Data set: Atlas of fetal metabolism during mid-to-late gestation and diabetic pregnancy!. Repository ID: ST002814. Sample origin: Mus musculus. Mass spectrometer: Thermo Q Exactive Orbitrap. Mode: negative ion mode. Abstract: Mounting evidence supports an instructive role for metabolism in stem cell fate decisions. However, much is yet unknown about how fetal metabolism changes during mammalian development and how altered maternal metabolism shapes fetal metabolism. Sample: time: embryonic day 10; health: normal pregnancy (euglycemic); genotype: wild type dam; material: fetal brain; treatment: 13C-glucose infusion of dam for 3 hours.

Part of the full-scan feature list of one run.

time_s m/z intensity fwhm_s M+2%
318 122.974 4.9e4 67 -
318 389.084 4.4e4 19 -
318 379.991 4.1e4 38 -
318 184.934 2.9e4 44 -
318 184.989 2.9e4 32 -
318 514.097 2.4e4 35 -
318 459.174 2.3e4 13 -
318 432.106 2.3e4 35 -
318 516.160 2.0e4 13 -
318 347.017 1.4e4 13 -
318 229.071 1.4e4 29 -
318 280.983 1.1e4 22 -
321 503.055 1.4e5 22 -
321 477.058 1.3e5 19 -
321 80.973 1.1e5 28 -
321 302.014 9.6e4 31 -
321 363.105 8.8e4 25 -
321 325.035 7.9e4 19 -
321 399.109 5.8e4 19 -
321 317.017 4.0e4 25 -
321 224.037 3.2e4 28 -
321 537.087 2.9e4 13 -
321 381.988 2.4e4 31 -
321 425.078 2.4e4 16 -
321 99.771 2.1e4 13 -
321 355.054 1.8e4 16 -
321 465.027 1.7e4 22 -
321 428.053 1.5e4 22 -
321 510.044 1.5e4 19 -
321 183.102 1.1e4 35 -
324 75.007 2.4e5 51 -
324 621.108 2.3e5 22 -
324 198.964 1.6e5 13 -
324 265.009 1.1e5 38 -
324 443.045 1.0e5 31 -
324 182.990 9.5e4 60 -
324 610.168 8.7e4 25 -
324 182.955 8.7e4 205 -
324 293.114 8.0e4 28 -
324 643.090 7.5e4 22 -
324 406.071 7.1e4 22 -
324 183.030 6.5e4 28 -
324 182.899 5.8e4 19 -
324 199.055 5.5e4 22 -
324 429.049 4.9e4 28 -
324 437.039 4.0e4 28 -
324 629.094 4.0e4 22 -
324 298.962 3.9e4 19 -
324 191.008 3.8e4 38 -
324 184.987 3.6e4 132 -
324 502.059 3.5e4 19 -
324 511.040 3.3e4 22 -
324 581.032 3.3e4 25 -
324 203.030 3.1e4 22 -
324 832.196 2.8e4 16 -
324 357.070 2.6e4 19 -
324 607.112 2.6e4 16 -
324 603.014 2.5e4 25 -
324 843.132 2.4e4 13 -
324 459.048 2.4e4 16 -
324 485.044 2.3e4 13 -
324 246.961 2.3e4 253 -
324 510.957 1.6e4 28 -
324 166.111 1.4e4 47 -
324 358.963 1.4e4 31 -
327 199.047 1.9e5 22 -
327 399.050 1.4e5 22 -
327 199.009 1.2e5 13 -
327 225.033 1.2e5 31 -
327 393.116 7.1e4 25 -
327 632.150 6.5e4 25 -
327 199.017 6.1e4 28 -
327 236.993 6.0e4 35 -
327 242.077 4.3e4 28 -
327 254.994 4.1e4 35 -
327 434.159 4.0e4 32 -
327 637.079 2.8e4 13 -
327 184.951 2.7e4 63 -
327 217.107 2.2e4 44 -
327 510.149 2.1e4 16 -
327 254.571 2.1e4 28 -
327 621.211 1.7e4 25 -
327 493.158 1.7e4 13 -
327 495.037 1.5e4 13 -
327 260.999 1.3e4 28 -
331 191.047 7.8e4 35 -
331 146.081 7.7e4 34 -
331 199.050 6.6e4 31 -
331 157.024 5.9e4 34 -
331 199.058 4.6e4 35 -
331 398.053 3.7e4 19 -
331 413.045 3.6e4 25 -
331 239.017 3.5e4 31 -
331 297.014 3.3e4 31 -
331 129.000 3.2e4 19 -
331 381.030 2.9e4 22 -
331 224.082 2.8e4 281 -
331 129.022 2.6e4 16 -
331 182.946 2.4e4 147 -
331 373.101 2.4e4 25 -
331 363.073 2.3e4 12 -
331 433.019 2.2e4 16 -
331 191.037 1.8e4 12 -
331 127.039 1.8e4 106 -
331 191.000 1.6e4 19 -
331 276.985 1.5e4 19 -
331 654.133 1.5e4 19 -
331 318.996 1.2e4 35 -
334 171.065 2.4e5 38 -
334 198.961 1.7e5 35 -
334 380.988 1.5e5 38 -
334 99.007 1.1e5 38 -
334 391.032 8.0e4 19 -
334 199.108 7.9e4 25 -
334 182.930 3.3e4 47 -
334 324.992 2.9e4 38 -
334 152.533 2.8e4 61 -
334 305.001 2.4e4 38 -
334 116.055 2.4e4 22 -
334 402.106 2.3e4 32 -
334 217.015 2.2e4 25 -
334 402.969 2.2e4 35 -
334 379.100 1.9e4 19 -
334 113.034 1.8e4 38 -
334 459.020 1.8e4 22 -
334 172.997 1.6e4 25 -
334 122.023 1.2e4 28 -
337 443.106 2.0e5 22 -
337 85.028 2.0e5 44 -
337 450.979 1.2e5 38 -
337 190.948 8.8e4 22 -
337 388.080 8.3e4 38 -
337 191.088 8.2e4 32 -
337 191.028 7.5e4 32 -
337 353.040 3.7e4 19 -
337 261.005 3.2e4 22 -
337 458.965 3.0e4 25 -
337 375.022 3.0e4 19 -
337 326.983 2.9e4 38 -
337 576.161 2.4e4 19 -
337 351.070 2.1e4 19 -
337 191.033 1.8e4 12 -
337 143.011 1.4e4 47 -
337 203.055 1.4e4 16 -
337 265.043 1.3e4 16 -
340 433.122 2.3e5 19 8
340 293.996 1.4e5 41 -
340 371.973 9.4e4 32 -
340 128.070 5.2e4 28 -
340 190.992 4.8e4 19 -
340 150.041 4.6e4 28 -
340 215.055 4.1e4 41 -
340 435.088 3.3e4 25 -
340 412.108 2.7e4 35 -
340 116.058 2.5e4 32 -
340 286.991 2.4e4 35 -
340 454.088 1.5e4 22 -
340 100.003 1.4e4 64 -
340 127.013 1.3e4 70 -
340 261.149 1.2e4 45 -
340 367.117 1.1e4 22 -
343 376.117 2.0e5 28 -
343 173.055 1.2e5 35 -
343 425.104 9.1e4 19 -
343 364.984 8.2e4 32 -
343 129.034 4.1e4 35 -
343 213.001 3.9e4 28 -
343 116.084 3.6e4 25 -
343 94.992 2.8e4 44 -
343 279.098 2.1e4 28 -
343 442.961 2.0e4 25 -
343 365.121 1.5e4 19 -
343 129.037 1.5e4 16 -
343 266.010 1.4e4 25 -
346 233.077 1.8e5 28 -
346 182.935 9.9e4 29 -
346 480.139 9.2e4 28 -
346 239.566 8.7e4 25 -
346 190.988 7.2e4 38 -
346 182.956 6.8e4 112 -
346 390.980 4.0e4 29 -
346 129.002 4.0e4 35 -
346 174.976 3.8e4 19 -
346 116.056 3.3e4 28 -
346 450.947 2.8e4 32 -
346 345.022 2.1e4 19 -
346 166.956 2.1e4 67 -
346 138.940 1.9e4 55 -
346 155.010 1.8e4 16 -
346 153.029 1.6e4 35 -
346 398.099 1.6e4 19 -
346 116.906 1.3e4 51 -
346 290.036 1.2e4 13 -
346 221.059 1.2e4 16 -
346 157.060 1.1e4 19 -
349 165.075 1.3e5 26 -
349 143.045 7.9e4 28 -
349 151.025 5.3e4 28 -
349 188.938 3.0e4 35 -
349 632.172 3.0e4 125 -
349 364.083 2.6e4 22 -
349 290.028 2.4e4 29 -
349 387.080 2.0e4 16 -
352 168.077 1.3e5 29 -
352 206.046 1.1e5 45 -
352 182.899 6.9e4 25 -
352 114.086 5.6e4 29 -
352 184.966 5.4e4 13 -
352 784.148 4.8e4 22 -
352 298.913 4.5e4 35 -
352 326.960 4.3e4 25 -
352 190.951 4.1e4 22 -
352 134.972 4.0e4 29 -
352 192.087 3.8e4 26 -
352 194.939 2.6e4 35 -
352 260.012 2.0e4 13 -
352 391.570 1.9e4 16 -
352 358.879 1.8e4 19 -
352 253.995 1.7e4 23 -
352 303.099 1.7e4 19 -
352 302.135 1.5e4 13 -
352 204.912 1.4e4 22 -
352 245.102 1.3e4 35 -
352 313.003 1.2e4 25 -
352 225.054 1.2e4 26 -
356 296.073 4.1e4 22 -
356 154.047 3.7e4 23 -
356 114.059 3.5e4 26 -
356 114.069 3.1e4 13 -
356 238.030 2.9e4 16 -
356 251.101 2.8e4 20 -
356 172.045 2.6e4 26 -
356 325.143 2.3e4 36 -
356 283.078 2.2e4 26 -
356 272.018 2.2e4 26 -
356 160.006 2.1e4 39 -
356 188.023 1.9e4 16 -
356 470.007 1.8e4 26 -
356 114.038 1.5e4 20 -
356 410.041 1.5e4 13 -
356 185.044 1.4e4 32 -
356 112.987 1.3e4 29 -
356 108.028 1.3e4 13 -
356 386.181 1.3e4 45 -
356 414.875 1.2e4 16 -
356 277.931 1.1e4 23 -
359 149.044 2.4e5 26 -
359 105.018 1.6e5 26 -
359 179.034 9.0e4 29 -
359 187.108 6.6e4 26 -
359 235.953 6.3e4 23 -
359 171.076 4.5e4 32 -
359 94.969 2.8e4 70 -
359 208.934 2.8e4 26 -
359 117.065 2.3e4 32 -
359 175.071 2.3e4 48 -
359 342.041 2.2e4 23 -
359 210.043 2.2e4 26 -
359 335.901 1.7e4 23 -
359 236.004 1.7e4 32 -
359 138.986 1.6e4 61 -
359 215.046 1.6e4 32 -
359 337.897 1.5e4 23 -
359 178.017 1.5e4 20 -
359 164.954 1.5e4 74 -
359 115.051 1.4e4 19 -
359 259.920 1.4e4 45 -
359 193.050 1.1e4 26 -
362 391.153 1.9e5 19 -
362 383.121 1.5e5 16 -
362 154.946 9.6e4 48 -
362 182.988 8.8e4 29 -
362 288.021 7.4e4 26 -
362 242.040 7.1e4 20 -
362 173.956 6.8e4 48 -
362 300.039 6.0e4 49 -
362 116.927 5.7e4 29 -
362 212.022 5.2e4 23 -
362 413.135 4.9e4 20 -
362 282.084 4.6e4 26 -
362 305.011 4.6e4 23 -
362 215.092 4.6e4 36 -
362 174.953 4.5e4 48 -
362 218.030 4.5e4 36 -
362 114.022 4.4e4 26 -
362 411.088 3.9e4 32 -
362 166.021 3.3e4 128 -
362 139.006 2.7e4 74 -
362 218.021 2.7e4 19 -
362 317.111 2.5e4 13 -
362 127.998 2.4e4 29 -
362 420.143 2.4e4 32 -
362 114.058 2.2e4 23 -
362 308.012 2.0e4 13 -
362 205.082 1.9e4 23 -
362 152.020 1.8e4 16 -
362 244.118 1.7e4 42 -
362 310.901 1.7e4 13 -
362 210.931 1.4e4 13 -
362 333.972 1.3e4 13 -
366 170.996 2.2e5 108 -
366 128.009 1.3e5 26 -
366 131.045 1.0e5 26 -
366 88.039 9.8e4 26 -
366 194.905 6.6e4 45 -
366 343.062 5.7e4 36 -
366 114.068 4.8e4 26 -
366 182.996 4.3e4 36 -
366 270.065 4.0e4 23 -
366 162.039 2.6e4 80 -
366 222.043 2.4e4 23 -
366 333.011 1.9e4 19 -
366 362.135 1.8e4 26 -
366 255.034 1.6e4 13 -
366 276.054 1.5e4 16 -
369 252.108 1.6e5 20 -
369 277.086 7.5e4 23 -
369 184.967 5.2e4 35 -
369 145.060 3.3e4 23 -
369 362.077 3.0e4 20 -
369 140.001 3.0e4 20 -
369 336.059 3.0e4 26 -
369 155.020 2.5e4 23 -
369 141.065 2.0e4 20 -
369 201.087 1.9e4 20 -
369 372.093 1.9e4 16 -
369 166.060 1.6e4 39 -
369 154.024 1.6e4 29 -
369 85.003 1.4e4 45 -
369 141.091 9.2e3 32 -
372 341.171 1.7e5 20 -
372 348.086 1.7e5 20 26
372 229.047 1.2e5 23 -
372 132.029 1.2e5 39 -
372 363.153 6.0e4 20 -
372 134.986 5.5e4 32 -
372 159.076 5.2e4 20 -
372 339.191 5.0e4 20 -
372 135.023 4.3e4 26 -
372 120.065 4.2e4 23 -
372 295.083 3.3e4 23 -
372 114.018 2.4e4 32 -
372 361.173 2.2e4 20 -
372 552.258 2.1e4 13 -
372 369.098 2.1e4 13 -
372 154.013 2.1e4 36 -
372 304.080 1.9e4 13 -
372 326.062 1.6e4 13 -
372 241.093 1.5e4 13 -
372 142.997 1.5e4 23 -
372 323.098 1.5e4 16 -
375 138.038 2.1e5 23 -
375 158.117 1.8e5 23 -
375 327.159 8.6e4 26 -
375 96.976 8.3e4 237 -
375 417.150 8.2e4 19 -
375 338.003 6.3e4 19 -
375 118.049 6.0e4 42 -
375 135.069 5.5e4 45 -
375 135.034 4.7e4 42 -
375 137.985 3.7e4 61 -
375 290.068 2.9e4 26 -
375 205.070 2.8e4 26 -
375 356.119 2.7e4 23 -
375 204.087 2.5e4 23 -
375 178.107 2.4e4 19 -
375 171.999 2.3e4 36 -
375 193.071 1.9e4 16 -
375 344.132 1.6e4 13 -
375 86.023 1.6e4 58 -
375 135.035 1.6e4 32 -
375 209.066 1.6e4 29 -
375 144.065 1.5e4 67 -
375 309.046 1.5e4 16 -
375 169.049 1.4e4 19 -
375 252.065 1.4e4 13 -
375 200.979 1.3e4 13 -
379 99.044 1.4e5 23 -
379 73.028 1.1e5 26 -
379 401.122 1.1e5 16 -
379 262.129 9.2e4 19 -
379 347.057 6.8e4 23 -
379 160.097 5.6e4 23 -
379 159.040 5.5e4 23 -
379 225.037 4.7e4 19 -
379 383.202 4.6e4 23 -
379 83.012 4.4e4 29 -
379 203.103 4.2e4 23 -
379 381.223 3.6e4 19 -
379 201.123 3.2e4 13 -
379 94.992 3.2e4 29 -
379 206.102 2.3e4 16 -
379 544.307 2.3e4 16 -
379 175.024 2.3e4 26 -
379 74.992 2.3e4 106 -
379 160.060 2.1e4 23 -
379 139.036 2.0e4 23 -
379 135.049 2.0e4 26 -
379 132.065 1.8e4 19 -
379 542.328 1.8e4 13 -
